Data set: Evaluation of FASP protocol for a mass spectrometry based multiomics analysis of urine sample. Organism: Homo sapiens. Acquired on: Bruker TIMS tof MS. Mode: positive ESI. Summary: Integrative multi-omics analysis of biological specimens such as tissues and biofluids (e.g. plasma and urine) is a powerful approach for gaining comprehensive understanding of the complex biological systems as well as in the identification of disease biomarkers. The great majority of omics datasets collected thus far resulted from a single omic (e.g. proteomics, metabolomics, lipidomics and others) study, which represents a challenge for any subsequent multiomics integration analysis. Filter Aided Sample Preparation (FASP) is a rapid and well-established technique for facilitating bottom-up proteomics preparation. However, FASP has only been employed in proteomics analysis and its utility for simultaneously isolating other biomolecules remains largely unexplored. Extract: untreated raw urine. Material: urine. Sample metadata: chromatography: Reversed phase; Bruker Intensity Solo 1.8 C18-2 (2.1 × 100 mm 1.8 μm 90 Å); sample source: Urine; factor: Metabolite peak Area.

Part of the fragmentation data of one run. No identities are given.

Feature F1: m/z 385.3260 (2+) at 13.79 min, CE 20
184.0686/100  61.0836/34  55.0554/32  264.2660/25  53.0376/23  251.2526/17  163.1472/16  341.0337/6  387.2637/5  197.1047/5  40.2952/4  43.5573/4  55.2607/4  64.0183/4  68.4070/4  87.2550/4  104.3878/4  128.9550/4  212.5555/4  232.0288/4  240.1867/4  242.3790/4  247.2235/4  260.0459/4  271.2890/4  306.0086/4  324.0446/4  452.8354/4

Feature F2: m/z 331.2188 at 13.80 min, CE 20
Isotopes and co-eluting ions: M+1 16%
331.2208/100  216.9939/52  271.2032/36  285.9612/29  96.9907/8  176.9877/8  233.1962/8  251.2232/8  287.1930/8  301.0251/8  302.9643/8  307.6880/8  312.1150/8

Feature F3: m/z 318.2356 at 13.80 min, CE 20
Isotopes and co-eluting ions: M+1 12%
259.1633/100  318.2357/94  263.0337/88  66.9807/56  117.8942/56  151.8698/56  159.9070/56  170.9142/56  171.1198/56  175.1317/56  213.9556/56  254.0562/56  254.8359/56  296.1907/56

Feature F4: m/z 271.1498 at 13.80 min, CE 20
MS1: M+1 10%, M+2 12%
254.2485/100  45.0363/94  244.0968/94  58.0788/26  114.9502/26  120.0543/26  146.8146/26  160.0303/26  193.1681/26  218.0697/26  219.8442/26

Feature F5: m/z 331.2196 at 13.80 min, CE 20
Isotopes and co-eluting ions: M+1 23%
331.2229/100  61.0385/71  203.1752/65  235.1490/60  159.1153/49  246.0955/45  72.9815/12  168.8493/12  172.8801/12  177.9257/12  197.9308/12

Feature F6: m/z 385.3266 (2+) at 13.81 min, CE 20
57.0689/100  42.0338/98  586.0906/67  259.1677/64  148.0011/62  220.4230/59  122.1055/55  387.2625/55  93.0672/47  184.0704/45  124.9958/15  494.5869/15  46.2576/14  56.6196/14  77.5987/14  95.4213/14  124.3351/14  175.1421/14  182.6019/14  192.5417/14  196.0580/14  230.5325/14  249.3533/14  251.6768/14  261.2487/14  291.7282/14  313.6496/14  316.8421/14

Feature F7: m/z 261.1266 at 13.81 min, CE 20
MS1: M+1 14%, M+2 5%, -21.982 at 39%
261.1249/100  72.0873/8  153.2014/8  154.8595/8  204.0629/8  259.2304/8

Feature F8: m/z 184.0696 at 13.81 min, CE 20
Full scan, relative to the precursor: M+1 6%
114.9534/100  45.0332/76  52.9269/16  104.0012/16  129.1728/16  130.8682/16

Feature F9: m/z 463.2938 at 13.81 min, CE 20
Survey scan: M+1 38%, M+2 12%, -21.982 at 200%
463.2930/100  184.0706/34  145.0093/33  211.0753/32  377.1870/32  435.3058/29  312.2867/26  162.9420/25  55.0585/19  218.0214/18  371.1605/16  88.9426/7  243.2656/7  248.0991/7  254.1313/7  331.7173/7  387.3455/7  420.4225/7  458.4685/7

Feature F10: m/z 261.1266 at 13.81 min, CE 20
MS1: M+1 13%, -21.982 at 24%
261.1277/100  121.0618/33  157.9885/23  51.9389/17  40.0223/5  89.0019/5  124.0794/5  125.8892/5  135.1715/5  139.9904/5  182.9419/5  185.9345/5

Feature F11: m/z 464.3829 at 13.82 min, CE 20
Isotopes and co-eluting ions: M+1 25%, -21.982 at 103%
166.0124/100  222.0451/96  391.2651/83  186.0861/80  464.3842/74  433.3168/72  405.0079/57  50.0702/19  70.9800/17  94.9705/17  155.0943/17  299.1899/17  301.1069/17  303.8404/17  309.0736/17  332.0609/17  333.9136/17  343.1500/17  347.8916/17  368.6940/17  382.2399/17  395.9051/17  426.3926/17

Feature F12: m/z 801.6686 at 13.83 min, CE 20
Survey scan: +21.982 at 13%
184.0712/100  801.6666/20  763.4685/10  175.1462/10  601.5106/10  621.4863/9  393.2549/9  773.5601/8  799.5943/8  641.5785/8  491.1845/8  650.5746/8  799.5472/7  698.1126/7  185.0735/7  727.8147/7  640.5786/6  339.2805/6  605.5361/6  211.9672/6  622.4739/6  622.5446/6  619.5520/5  636.0401/4  799.4062/4  682.4709/4  799.6572/4  337.8311/3

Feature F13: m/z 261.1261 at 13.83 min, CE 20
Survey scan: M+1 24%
79.0535/100  261.1291/94  59.9918/82  168.9172/67  55.9700/63  52.0273/61  200.2305/20  41.9348/18  45.9971/18  50.0691/18  76.0366/18  97.9497/18  111.9220/18  114.8609/18  127.0859/18  165.2133/18  169.8351/18  244.9231/18

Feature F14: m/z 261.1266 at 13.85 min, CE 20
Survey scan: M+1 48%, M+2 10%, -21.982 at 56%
261.1295/100  43.0164/53  48.9510/12  53.0825/12  145.0015/12  194.9701/12  197.1135/12

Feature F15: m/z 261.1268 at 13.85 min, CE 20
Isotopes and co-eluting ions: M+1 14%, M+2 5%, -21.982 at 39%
154.0760/100  160.9877/95  97.9839/22  195.2511/22  250.2426/22

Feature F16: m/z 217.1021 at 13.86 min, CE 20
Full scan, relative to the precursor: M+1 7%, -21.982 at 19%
217.1009/100  53.9391/16  125.8645/16  148.8977/16  179.8850/16  195.0184/16

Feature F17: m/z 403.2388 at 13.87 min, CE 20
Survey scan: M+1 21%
403.2383/100  69.0678/73  329.2309/53  265.2673/41  306.2699/38  102.0930/14  132.8318/14  166.0548/14  167.9600/14  262.0927/14  263.7876/14  303.7801/14  353.1855/14  371.8302/14

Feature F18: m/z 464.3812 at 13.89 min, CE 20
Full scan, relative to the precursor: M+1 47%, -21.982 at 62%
464.3801/100  146.9857/64  184.0720/40  194.0069/19  187.0976/16  76.8721/11  100.8501/11  286.7776/11  325.0413/11  352.2704/11  415.9741/11  418.7998/11  452.4576/11

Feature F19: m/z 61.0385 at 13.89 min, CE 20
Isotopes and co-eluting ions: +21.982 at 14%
57.0390/100

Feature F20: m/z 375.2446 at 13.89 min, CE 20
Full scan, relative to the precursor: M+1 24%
375.2437/100  296.1182/64  211.0321/10  227.9529/9  317.2233/9  297.1212/8  317.2032/8  46.8990/2  50.9167/2  62.0146/2  189.8772/2  211.2514/2  245.1766/2  252.7151/2  263.1141/2  362.8265/2  372.0879/2  373.0526/2

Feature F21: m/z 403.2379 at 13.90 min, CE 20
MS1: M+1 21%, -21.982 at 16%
403.2379/100  184.0721/59  328.3030/41  278.0959/33  354.3657/31  295.1910/27  262.2503/25  214.0917/19  271.2298/19  271.2086/11  124.0479/8  144.1001/8  174.1845/8  176.2024/8  179.9609/8  212.0243/8  243.1088/8  282.9947/8  283.0740/8

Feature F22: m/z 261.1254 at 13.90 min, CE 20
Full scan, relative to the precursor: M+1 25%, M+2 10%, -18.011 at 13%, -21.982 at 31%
261.1269/100  71.0501/40  52.9052/9  62.0319/9  100.9938/9  105.8526/9  136.8891/9  141.1028/9  145.1283/9  168.9351/9  226.1625/9

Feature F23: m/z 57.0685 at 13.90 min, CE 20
41.0087/100

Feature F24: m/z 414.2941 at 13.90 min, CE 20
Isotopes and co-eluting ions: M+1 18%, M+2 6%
184.0719/100  104.1053/92  227.1253/92  53.0370/84  414.2952/84  55.0589/75  126.0904/72  228.1286/61  271.1443/61  184.1238/53  257.1849/53  142.9369/39  321.2504/34  291.2223/33  312.2886/28  125.1444/14  139.0936/14  194.1261/14  229.1434/14  241.9828/14  247.1864/14  258.0247/14  305.7969/14  311.2271/14  325.3360/14  338.1373/14  344.9400/14  347.9796/14

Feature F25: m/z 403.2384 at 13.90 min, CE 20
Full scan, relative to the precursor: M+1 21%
403.2404/100  184.0710/72  297.8272/40  212.2324/39  55.0541/36  214.9111/31  264.8452/27  260.0573/22  267.8817/17  80.0799/9  84.9189/9  104.9780/9  138.1850/9  151.8698/9  174.9861/9  190.1241/9  195.2379/9  198.1963/9  231.8469/9  289.0338/9  310.7863/9  316.6630/9  338.2009/9  373.7116/9  377.1194/9

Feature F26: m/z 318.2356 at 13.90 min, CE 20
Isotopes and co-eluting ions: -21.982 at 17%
318.2353/100  41.0371/90  203.1594/90  257.1822/55  215.0857/27  63.0786/13  92.0328/13  95.0854/13  136.0647/13  173.9232/13  185.7823/13  191.8161/13  221.7453/13  233.0450/13  246.8924/13  311.6708/13  315.9083/13

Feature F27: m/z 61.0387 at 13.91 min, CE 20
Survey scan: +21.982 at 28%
44.9763/100  45.3957/100  49.5721/100  55.8018/100  59.2138/100

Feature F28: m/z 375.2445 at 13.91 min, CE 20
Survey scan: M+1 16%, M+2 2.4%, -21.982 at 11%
375.2434/100  296.1204/51  297.1260/23  119.0867/9  316.2247/8  191.1444/7  245.1864/7  296.1450/6  233.2274/6  211.0304/4  193.8503/2  267.9135/2

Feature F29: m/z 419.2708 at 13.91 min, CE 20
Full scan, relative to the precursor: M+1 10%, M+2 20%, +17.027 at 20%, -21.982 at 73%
419.2686/100  361.1667/21  155.0065/17  69.0715/16  411.2818/16  262.1181/10  105.1431/4  224.0402/3  233.8279/3  292.7868/3  358.3913/3  374.9980/3  405.0453/3  415.7626/3

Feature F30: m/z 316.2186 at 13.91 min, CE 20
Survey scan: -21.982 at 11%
316.2194/100  45.0330/29  245.2255/19  79.0928/5  118.0291/5  137.9246/5  150.1200/5  191.1832/5  253.9910/5  278.0510/5  280.8835/5

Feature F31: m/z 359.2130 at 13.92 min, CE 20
359.2137/100  95.0713/86  158.9722/59  261.1090/52  53.0379/45  104.9748/14  141.9348/14  160.8665/14  162.8300/14  234.7373/14  311.3102/14  350.4261/14  352.8370/14

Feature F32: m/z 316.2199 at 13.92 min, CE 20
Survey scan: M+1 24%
316.2196/100  70.0695/95  166.0772/79  211.0403/36  52.9017/15  61.0308/15  61.9775/15  104.9055/15  107.0754/15  172.0874/15  175.8021/15  228.0051/15  233.2154/15  243.9181/15  250.9069/15  287.9019/15

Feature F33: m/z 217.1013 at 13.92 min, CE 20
217.0981/100  67.0157/81  44.0358/19  119.9682/19  163.8685/19  173.0620/19

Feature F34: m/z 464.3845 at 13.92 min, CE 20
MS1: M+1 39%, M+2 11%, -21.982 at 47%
464.3804/100  173.0930/42  377.2599/37  184.0698/31  427.7928/31  283.0296/22  317.9642/19  147.1122/17  404.2733/12  44.9268/6  46.0152/6  53.0104/6  76.9576/6  179.1354/6  264.0327/6  281.3446/6  294.9423/6  314.8700/6  320.0057/6  361.9947/6  412.3022/6  427.9194/6

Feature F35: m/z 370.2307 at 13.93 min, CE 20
43.0541/100  370.2304/73  61.0384/59  275.2616/51  45.0334/47  165.1592/45  271.2011/44  61.0268/43  106.9482/42  179.1714/42  57.0685/41  161.1299/41  133.0823/37  135.1146/37  86.0934/35  246.2309/34  127.1445/31  175.1459/31  190.1346/20

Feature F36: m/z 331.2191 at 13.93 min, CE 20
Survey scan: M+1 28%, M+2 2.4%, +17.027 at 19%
331.2204/100  71.0951/83  88.0367/60  257.2447/54  67.0526/49  259.8577/42  126.0162/28  47.0477/14  122.0568/14  165.9900/14  257.2729/14  318.9466/14

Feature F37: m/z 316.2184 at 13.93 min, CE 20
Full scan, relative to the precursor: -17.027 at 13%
316.2211/100  262.1079/39  191.0834/23  48.0404/6  93.0276/6  101.9533/6  143.9360/6  227.9292/6

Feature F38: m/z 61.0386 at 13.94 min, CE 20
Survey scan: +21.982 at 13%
44.0120/100  40.7936/19  52.8640/19  55.0751/19

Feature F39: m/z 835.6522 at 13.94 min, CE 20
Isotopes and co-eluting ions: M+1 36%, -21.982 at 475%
652.5922/100  650.5748/96  776.5844/80  835.6459/68  184.0689/65  777.5847/60  300.8779/49  653.5888/47  565.5065/37  199.1603/35  695.1343/31  727.9684/31  833.6216/31  580.9427/30  650.4913/30  229.9772/29  605.3480/27  654.7139/27  778.5178/25  146.9800/25  778.6606/25  713.8150/22  729.5251/22  774.5612/22  651.5216/21  832.6246/20  666.4720/19  833.6597/19

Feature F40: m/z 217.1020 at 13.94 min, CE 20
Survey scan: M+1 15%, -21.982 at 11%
217.1029/100  42.0275/18  116.1294/18  142.8801/18  183.9509/18

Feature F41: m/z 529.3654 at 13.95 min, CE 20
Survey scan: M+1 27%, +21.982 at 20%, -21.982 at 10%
315.1739/100  414.2961/93  318.2362/74  72.0858/65  335.2533/50  464.9136/19  62.9738/13  73.0217/13  175.8021/13  176.7871/13  184.9884/13  241.8948/13  256.8093/13  309.1233/13  326.2211/13  355.9615/13  394.4054/13  439.0518/13  488.7564/13

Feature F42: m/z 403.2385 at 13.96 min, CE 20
403.2380/100  45.0382/29  184.0734/22  262.1434/20  111.1132/19  178.0248/17  131.0853/15  306.8428/10  55.9169/4  138.9398/4  260.0687/4  267.9495/4  289.9912/4  309.2532/4  326.1303/4  343.3363/4  349.3266/4  372.1788/4  381.9296/4  383.0270/4

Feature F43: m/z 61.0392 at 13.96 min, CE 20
51.3517/100

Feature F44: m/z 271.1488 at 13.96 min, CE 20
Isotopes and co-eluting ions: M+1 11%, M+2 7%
57.0333/100  105.0696/55  254.2439/35  49.9790/11  53.9137/11  56.8990/11  96.9752/11  138.8361/11  165.9900/11  199.0180/11  227.2132/11  240.9229/11

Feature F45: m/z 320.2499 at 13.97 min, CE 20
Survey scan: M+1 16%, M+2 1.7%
320.2505/100  45.0310/26  302.2377/17  142.0761/6  50.9885/4  92.0162/4  115.9906/4  215.7942/4  234.7758/4  314.9481/4

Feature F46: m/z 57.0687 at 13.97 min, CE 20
48.8389/100

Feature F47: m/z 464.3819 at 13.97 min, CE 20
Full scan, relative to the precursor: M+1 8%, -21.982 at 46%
181.0232/100  189.0181/66  464.3802/63  55.0528/62  67.0529/52  116.9455/51  122.9702/49  184.0679/47  224.0262/47  257.1313/45  268.8889/41  212.9201/36  220.9617/33  407.0030/27  66.8894/12  108.9080/12  146.9098/12  162.9223/12  191.8749/12  214.7956/12  241.8605/12  250.9542/12  306.1021/12  363.1140/12  440.7990/12

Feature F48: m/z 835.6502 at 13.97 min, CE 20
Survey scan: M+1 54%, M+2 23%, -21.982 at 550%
652.5875/100  835.6472/71  184.0726/57  146.9794/56  341.2993/40  126.0024/30  650.5735/30  630.6060/28  121.1001/24  146.9994/22  252.0840/21  405.9128/20  651.5304/20  776.5823/18  307.2695/18  653.5891/18  654.6376/18  816.0328/18  777.5998/17  611.5849/16  630.5436/16  650.5021/16  652.6407/14  771.8525/14  833.6418/13  466.2806/12  591.8486/11  655.8636/10

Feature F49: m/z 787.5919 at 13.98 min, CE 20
184.0704/100  787.5912/9  185.0746/7  124.9973/4  785.6345/3  785.5765/2

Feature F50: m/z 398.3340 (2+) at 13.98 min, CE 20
184.0685/100  264.2634/80  45.0329/66  57.0693/53  71.0852/50  55.0524/48  124.9964/44  240.2304/33  318.0995/33  296.2882/32  271.1485/31  158.5423/28  177.1064/27  61.0372/25  136.0575/25  170.9945/25  121.0622/24  262.2486/22  265.2670/22  44.0471/22  104.0542/22  478.3215/20  245.2256/19  405.2795/10  46.0526/6  57.6890/6  59.2320/6  61.7278/6

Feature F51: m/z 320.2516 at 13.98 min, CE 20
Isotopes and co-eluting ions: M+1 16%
320.2508/100  72.9251/4  96.0642/4  101.8898/4  215.9674/4  219.0619/4  275.7390/4
